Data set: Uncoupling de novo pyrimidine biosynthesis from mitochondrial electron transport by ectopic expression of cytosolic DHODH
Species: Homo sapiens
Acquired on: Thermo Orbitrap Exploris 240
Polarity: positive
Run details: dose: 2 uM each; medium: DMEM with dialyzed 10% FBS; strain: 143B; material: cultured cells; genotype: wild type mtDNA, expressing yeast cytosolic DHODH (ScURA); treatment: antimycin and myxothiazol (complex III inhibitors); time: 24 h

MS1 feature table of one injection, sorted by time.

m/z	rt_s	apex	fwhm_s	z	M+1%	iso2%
101.071	133	1.8e5	4	-	-	-
85.076	142	5.9e5	4	-	-	-
98.071	142	2.3e5	4	-	-	-
103.087	142	1.3e5	4	-	-	-
174.128	145	7.7e4	17	-	-	-
313.176	146	1.9e5	13	-	-	-
332.186	146	1.1e5	92	-	-	-
663.454	146	6.7e4	27	-	-	-
383.218	146	6.7e4	25	-	-	-
85.076	147	8.4e5	4	-	-	-
224.164	147	3.1e5	269	-	-	-
98.071	147	2.9e5	4	-	-	-
272.258	147	2.4e5	18	-	-	-
101.071	147	2.1e5	5	-	-	-
251.185	147	1.3e5	26	-	-	-
99.055	147	9.7e4	28	-	-	-
331.202	147	8.7e4	26	-	-	-
432.281	147	6.7e4	23	-	-	-
360.363	148	6.9e5	5	1	31	-
214.253	148	4.1e5	9	1	12	-
285.133	148	3.3e5	5	-	-	-
208.170	148	3.2e5	23	1	18	-
165.076	148	2.5e5	5	-	-	-
262.144	148	1.9e5	5	-	-	-
175.087	148	1.7e5	4	-	-	-
212.165	148	1.5e5	7	-	-	-
400.244	148	1.5e5	23	-	-	-
302.160	148	1.3e5	5	-	-	-
240.171	148	1.2e5	7	-	-	-
227.175	148	1.2e5	6	-	-	-
388.254	148	1.1e5	23	-	-	-
318.300	148	1.1e5	7	-	-	-
680.481	148	9.5e4	25	-	-	-
336.181	148	8.7e4	18	-	-	-
285.098	148	8.6e4	6	-	-	-
288.253	148	8.0e4	23	-	-	-
111.055	148	6.7e4	8	-	-	-
476.307	148	6.1e4	30	-	-	-
198.149	149	1.0e6	4	-	-	-
122.096	149	9.3e5	4	-	-	-
184.133	149	8.3e5	3	-	-	-
270.155	149	7.4e5	3	-	-	-
314.181	149	5.6e5	3	-	-	-
250.129	149	5.1e5	3	-	-	-
326.208	149	4.8e5	5	-	-	-
216.159	149	4.6e5	4	-	-	-
204.087	149	4.6e5	3	-	-	-
206.139	149	4.5e5	4	-	-	-
237.123	149	4.2e5	4	-	-	-
116.107	149	3.9e5	4	-	-	-
96.044	149	3.4e5	4	-	-	-
274.274	149	3.3e5	8	1	19	-
284.197	149	3.2e5	4	-	-	-
214.107	149	3.1e5	3	-	-	-
217.155	149	3.1e5	5	-	-	-
295.165	149	3.1e5	5	1	21	-
132.102	149	3.0e5	4	-	-	-
261.121	149	2.9e5	12	1	17	-
286.176	149	2.8e5	3	-	-	-
202.144	149	2.8e5	3	-	-	-
228.123	149	2.7e5	4	-	-	-
283.122	149	2.5e5	4	-	-	-
311.185	149	2.3e5	3	-	-	-
244.264	149	2.2e5	6	-	-	-
142.086	149	2.1e5	4	-	-	-
330.202	149	2.1e5	4	-	-	-
357.213	149	2.1e5	3	-	-	-
186.076	149	2.0e5	4	-	-	-
161.092	149	2.0e5	3	-	-	-
231.170	149	1.9e5	4	-	-	-
136.062	149	1.9e5	6	-	-	-
225.196	149	1.9e5	18	-	-	-
91.054	149	1.9e5	25	-	-	-
316.285	149	1.9e5	4	-	-	-
399.213	149	1.8e5	4	-	-	-
127.087	149	1.7e5	5	-	-	-
244.154	149	1.7e5	5	-	-	-
392.218	149	1.7e5	4	-	-	-
243.134	149	1.7e5	3	-	-	-
230.175	149	1.7e5	6	-	-	-
89.071	149	1.6e5	5	-	-	-
187.144	149	1.6e5	3	-	-	-
222.113	149	1.5e5	5	-	-	-
212.128	149	1.4e5	3	-	-	-
116.071	149	1.4e5	15	-	-	-
240.123	149	1.4e5	5	-	-	-
180.102	149	1.4e5	4	-	-	-
334.295	149	1.3e5	6	-	-	-
209.154	149	1.3e5	4	-	-	-
126.091	149	1.3e5	5	-	-	-
156.138	149	1.3e5	6	-	-	-
154.086	149	1.3e5	4	-	-	-
183.101	149	1.3e5	4	-	-	-
152.107	149	1.3e5	5	-	-	-
217.107	149	1.2e5	6	-	-	-
256.166	149	1.2e5	8	-	-	-
182.118	149	1.2e5	4	-	-	-
224.128	149	1.1e5	4	-	-	-
230.139	149	1.1e5	7	-	-	-
193.134	149	1.1e5	15	-	-	-
232.118	149	1.0e5	6	-	-	-
272.295	149	9.5e4	7	-	-	-
168.102	149	9.2e4	5	-	-	-
342.373	149	9.2e4	3	-	-	-
86.097	149	9.2e4	4	-	-	-
128.071	149	9.0e4	10	-	-	-
199.096	149	9.0e4	6	-	-	-
76.075	149	8.5e4	5	-	-	-
238.107	149	8.1e4	5	-	-	-
134.081	149	8.1e4	8	-	-	-
181.097	149	7.6e4	3	-	-	-
200.128	149	7.6e4	5	-	-	-
244.118	149	7.5e4	6	-	-	-
102.055	149	7.1e4	6	-	-	-
159.113	149	6.7e4	6	-	-	-
246.134	149	6.6e4	5	-	-	-
181.134	149	6.6e4	6	-	-	-
186.149	149	6.4e4	9	-	-	-
169.134	149	6.4e4	6	-	-	-
257.150	149	6.4e4	6	-	-	-
340.357	149	6.0e4	5	-	-	-
169.086	149	5.9e4	10	-	-	-
223.118	150	9.9e5	4	1	11	17
209.102	150	9.6e5	3	-	-	-
260.161	150	9.5e5	4	-	-	-
219.134	150	9.4e5	4	1	9	8
253.128	150	8.3e5	3	-	-	-
139.050	150	8.3e5	4	-	-	-
188.128	150	8.0e5	4	-	-	-
204.123	150	7.8e5	4	-	-	-
190.107	150	6.5e5	13	-	-	-
176.038	150	4.6e5	3	-	-	-
198.113	150	4.2e5	4	-	-	-
478.108	150	3.7e5	4	-	-	-
294.145	150	3.7e5	4	-	-	-
188.092	150	3.5e5	6	-	-	-
299.094	150	3.3e5	4	-	-	-
166.086	150	3.3e5	4	-	-	-
509.185	150	3.1e5	4	-	-	-
223.108	150	2.7e5	4	-	-	-
121.040	150	2.4e5	3	-	-	-
369.213	150	2.4e5	4	-	-	-
140.071	150	2.2e5	4	-	-	-
414.333	150	2.2e5	4	-	-	-
343.198	150	2.0e5	4	-	-	-
172.097	150	2.0e5	7	-	-	-
252.109	150	2.0e5	3	-	-	-
537.152	150	1.9e5	4	-	-	-
245.099	150	1.9e5	6	-	-	-
180.065	150	1.8e5	4	-	-	-
69.045	150	1.7e5	3	-	-	-
269.161	150	1.6e5	4	-	-	-
221.095	150	1.5e5	4	-	-	-
130.086	150	1.4e5	6	-	-	-
342.203	150	1.4e5	5	-	-	-
197.103	150	1.4e5	4	-	-	-
186.112	150	1.3e5	5	-	-	-
879.883	150	1.2e5	4	-	-	-
171.102	150	1.2e5	5	-	-	-
196.097	150	1.2e5	5	-	-	-
216.123	150	1.1e5	4	-	-	-
97.040	150	9.8e4	6	-	-	-
200.092	150	9.7e4	3	-	-	-
226.926	150	9.5e4	5	-	-	-
163.097	150	9.1e4	4	-	-	-
217.118	150	8.6e4	5	-	-	-
191.091	150	8.4e4	6	-	-	-
298.347	150	8.0e4	6	-	-	-
117.102	150	7.7e4	6	-	-	-
218.102	150	7.6e4	6	-	-	-
346.311	150	7.2e4	5	-	-	-
113.071	150	7.0e4	12	-	-	-
268.176	150	6.9e4	8	-	-	-
150.055	151	6.5e5	6	1	8	-
282.142	151	1.2e5	5	-	-	-
315.301	151	7.6e4	14	-	-	-
89.107	152	6.4e4	70	-	-	-
194.085	154	7.7e5	16	-	-	-
203.103	154	7.8e4	7	-	-	-
156.102	155	1.6e5	11	-	-	-
156.981	157	1.7e5	92	-	-	-
174.112	157	1.5e5	12	-	-	-
128.954	157	1.0e5	13	-	-	-
144.982	157	8.4e4	74	-	-	-
212.033	157	7.2e4	13	-	-	-
305.298	158	9.1e4	22	-	-	-
146.165	159	1.3e5	35	-	-	-
304.291	159	1.3e5	21	-	-	-
256.059	159	5.9e4	10	-	-	-
184.097	160	3.6e5	6	-	-	-
90.055	161	1.2e5	11	-	-	-
399.128	162	6.2e4	13	-	-	-
242.108	163	6.6e4	7	-	-	-
362.059	163	6.4e4	23	-	-	-
70.065	163	6.2e4	82	-	-	-
232.154	164	5.7e5	12	1	12	-
220.131	164	8.8e4	3	-	-	-
440.358	164	6.5e4	108	-	-	-
280.056	165	8.2e4	21	-	-	-
481.212	165	7.3e4	14	-	-	-
